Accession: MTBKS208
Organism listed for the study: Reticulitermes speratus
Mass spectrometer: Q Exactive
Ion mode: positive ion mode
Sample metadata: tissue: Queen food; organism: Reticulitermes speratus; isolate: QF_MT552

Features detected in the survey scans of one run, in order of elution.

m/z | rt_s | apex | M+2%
470.8453 | 3176 | 1.2e5 | -
531.8533 | 3176 | 7.7e4 | -
287.2084 | 3176 | 7.2e4 | -
530.8701 | 3176 | 7.0e4 | -
554.8692 | 3176 | 6.9e4 | -
615.9118 | 3176 | 5.0e4 | -
511.8722 | 3176 | 4.7e4 | -
304.2871 | 3179 | 6.3e4 | -
287.1645 | 3179 | 4.8e4 | -
416.0503 | 3180 | 7.1e4 | -
303.2179 | 3180 | 6.4e4 | -
468.8462 | 3180 | 4.2e4 | -
304.3076 | 3182 | 1.6e5 | -
287.2742 | 3182 | 4.7e4 | -
263.0535 | 3185 | 4.5e4 | -
472.8411 | 3188 | 4.7e4 | -
530.9030 | 3190 | 9.5e4 | -
393.0655 | 3190 | 7.8e4 | -
614.4840 | 3190 | 4.4e4 | -
553.8589 | 3190 | 4.3e4 | -
328.0112 | 3194 | 6.3e4 | -
304.3037 | 3196 | 1.9e5 | -
260.1936 | 3196 | 8.7e4 | -
350.3266 | 3196 | 5.5e4 | -
287.2731 | 3196 | 4.4e4 | -
359.9875 | 3197 | 6.0e4 | -
304.1880 | 3201 | 1.6e5 | -
304.3130 | 3201 | 9.8e4 | -
287.2084 | 3204 | 7.2e4 | -
287.2384 | 3205 | 1.0e5 | -
249.2061 | 3205 | 7.7e4 | -
222.1700 | 3205 | 6.1e4 | -
304.2248 | 3206 | 1.4e5 | -
224.1857 | 3206 | 7.8e4 | -
231.1592 | 3208 | 5.0e4 | -
227.2005 | 3210 | 5.0e4 | -
304.1790 | 3215 | 1.0e5 | -
369.1254 | 3218 | 4.5e4 | -
304.2985 | 3221 | 1.1e5 | -
569.9060 | 3225 | 1.0e5 | -
379.0135 | 3227 | 1.9e5 | -
555.8539 | 3227 | 1.7e5 | -
393.0655 | 3227 | 7.6e4 | -
527.8591 | 3227 | 7.4e4 | -
575.9046 | 3227 | 6.4e4 | -
553.8589 | 3227 | 4.4e4 | -
304.3129 | 3229 | 1.1e5 | -
304.2935 | 3230 | 7.9e4 | -
287.2002 | 3235 | 4.5e4 | -
304.1946 | 3237 | 1.6e5 | -
287.1720 | 3237 | 4.4e4 | -
304.2031 | 3242 | 6.5e4 | -
394.3527 | 3243 | 4.6e4 | -
287.2085 | 3248 | 1.2e5 | -
287.2373 | 3248 | 1.0e5 | -
305.2362 | 3248 | 9.0e4 | -
297.0826 | 3248 | 6.0e4 | -
263.0537 | 3250 | 4.6e4 | -
287.2753 | 3250 | 4.6e4 | -
313.2732 | 3253 | 4.2e4 | -
304.2928 | 3255 | 7.5e4 | -
304.1994 | 3259 | 1.3e5 | -
287.2707 | 3259 | 4.9e4 | -
304.3028 | 3261 | 2.2e5 | 11
304.1865 | 3261 | 1.5e5 | -
271.2267 | 3261 | 5.3e4 | -
416.3735 | 3263 | 7.1e4 | -
306.1900 | 3270 | 5.5e4 | -
228.2322 | 3275 | 8.3e4 | -
241.2161 | 3275 | 5.7e4 | -
304.2874 | 3282 | 6.5e4 | -
299.2582 | 3285 | 4.8e4 | -
304.2977 | 3287 | 1.3e5 | -
447.3471 | 3287 | 4.2e4 | -
304.2820 | 3293 | 9.5e4 | -
304.3106 | 3298 | 1.7e5 | -
304.2925 | 3298 | 7.3e4 | -
255.1591 | 3305 | 4.5e4 | -
304.3059 | 3310 | 1.9e5 | -
304.2972 | 3311 | 1.2e5 | -
287.2758 | 3313 | 4.6e4 | -
223.0636 | 3316 | 5.0e4 | -
287.2002 | 3318 | 5.7e4 | -
304.3119 | 3325 | 1.3e5 | -
233.1534 | 3325 | 4.3e4 | -
287.1708 | 3327 | 5.2e4 | -
304.2870 | 3329 | 5.8e4 | -
570.4578 | 3329 | 4.3e4 | -
263.0534 | 3335 | 4.9e4 | -
304.2249 | 3341 | 1.1e5 | -
363.1723 | 3341 | 4.3e4 | -
287.2083 | 3342 | 5.7e4 | -
234.1337 | 3344 | 2.8e5 | -
304.2031 | 3346 | 5.7e4 | -
304.2981 | 3354 | 1.1e5 | -
304.1840 | 3358 | 1.4e5 | -
304.3166 | 3358 | 7.4e4 | -
252.2171 | 3362 | 6.0e4 | -
482.4055 | 3365 | 5.2e4 | -
273.2063 | 3365 | 4.3e4 | -
